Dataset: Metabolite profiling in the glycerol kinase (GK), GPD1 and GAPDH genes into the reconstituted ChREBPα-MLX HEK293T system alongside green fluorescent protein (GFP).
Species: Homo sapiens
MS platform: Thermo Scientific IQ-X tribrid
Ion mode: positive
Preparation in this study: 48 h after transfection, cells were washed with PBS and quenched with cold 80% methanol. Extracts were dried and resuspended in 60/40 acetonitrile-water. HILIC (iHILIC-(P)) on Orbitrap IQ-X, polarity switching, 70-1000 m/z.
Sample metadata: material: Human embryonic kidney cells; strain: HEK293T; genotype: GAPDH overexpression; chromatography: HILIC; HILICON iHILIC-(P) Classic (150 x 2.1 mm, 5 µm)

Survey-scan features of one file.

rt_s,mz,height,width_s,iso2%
98,342.239,5.7e5,7,-
98,258.134,5.1e5,7,-
98,599.320,4.9e5,6,-
98,601.335,3.4e5,6,-
98,315.134,3.2e5,6,-
98,313.238,3.0e5,9,-
98,332.153,2.2e5,10,-
98,208.170,2.0e5,15,-
98,204.123,1.9e5,13,-
98,313.274,1.7e5,6,-
98,223.097,1.6e5,16,-
98,297.243,1.2e5,6,-
98,187.127,1.0e5,12,-
98,172.153,9.8e4,12,-
98,141.055,9.0e4,9,-
98,330.155,8.3e4,13,-
100,218.139,4.6e5,7,-
100,229.107,4.6e5,9,-
100,304.122,4.5e5,7,-
100,241.107,4.2e5,21,-
100,555.294,4.1e5,6,-
100,298.165,2.7e5,7,-
100,277.144,2.3e5,9,-
100,353.233,1.8e5,9,-
100,295.227,1.8e5,7,-
100,297.206,1.7e5,9,-
100,279.196,1.7e5,6,-
100,255.196,1.5e5,19,-
100,372.239,1.5e5,7,-
100,365.233,1.4e5,10,-
100,193.086,1.1e5,24,-
100,438.379,1.0e5,10,-
101,836.616,7.0e5,6,-
101,271.191,6.2e5,10,-
101,332.171,6.1e5,7,-
101,256.154,5.8e5,6,-
101,244.154,5.8e5,9,-
101,258.170,5.8e5,9,-
101,253.180,5.6e5,12,-
101,358.223,5.2e5,7,-
101,295.191,5.2e5,10,-
101,309.170,5.0e5,12,-
101,293.175,5.0e5,10,-
101,211.097,4.9e5,16,-
101,796.620,4.7e5,7,-
101,790.575,4.6e5,7,-
101,295.154,4.6e5,13,-
101,820.621,4.6e5,6,-
101,300.181,4.5e5,12,-
101,299.186,4.5e5,15,-
101,281.138,4.2e5,16,-
101,665.307,4.1e5,7,-
101,323.186,4.0e5,13,-
101,818.606,3.8e5,6,-
101,309.206,3.4e5,13,-
101,307.191,3.0e5,12,-
101,311.222,3.0e5,9,-
101,314.196,2.8e5,7,-
101,313.201,2.8e5,12,-
101,339.217,2.6e5,9,-
101,351.217,2.5e5,10,-
101,270.170,2.4e5,6,-
101,267.196,2.2e5,7,-
101,353.196,2.2e5,13,-
101,356.207,2.2e5,4,-
101,307.154,2.1e5,10,-
101,277.180,2.1e5,9,-
101,337.201,2.1e5,13,-
101,381.228,2.1e5,10,-
101,372.202,2.1e5,9,-
101,272.186,2.0e5,9,-
101,342.191,2.0e5,10,-
101,367.212,1.9e5,13,-
101,330.228,1.9e5,6,-
101,207.102,1.9e5,21,-
101,383.244,1.9e5,7,-
101,293.211,1.8e5,10,-
101,328.212,1.8e5,12,-
101,263.164,1.8e5,10,-
101,124.084,1.8e5,16,-
101,365.196,1.7e5,10,-
101,335.186,1.7e5,9,-
101,286.202,1.7e5,9,-
101,349.203,1.6e5,15,-
101,328.176,1.6e5,9,-
101,402.249,1.5e5,6,-
101,369.228,1.5e5,10,-
101,321.206,1.4e5,6,-
101,335.222,1.4e5,6,-
101,351.180,1.3e5,12,-
101,381.190,1.3e5,19,-
101,291.196,1.3e5,7,-
101,379.212,1.3e5,7,-
101,249.185,1.1e5,9,-
101,249.112,1.1e5,24,-
101,216.123,1.1e5,9,-
101,388.197,1.0e5,13,-
103,141.091,6.9e5,15,-
103,774.599,6.8e5,7,-
103,230.175,6.7e5,6,-
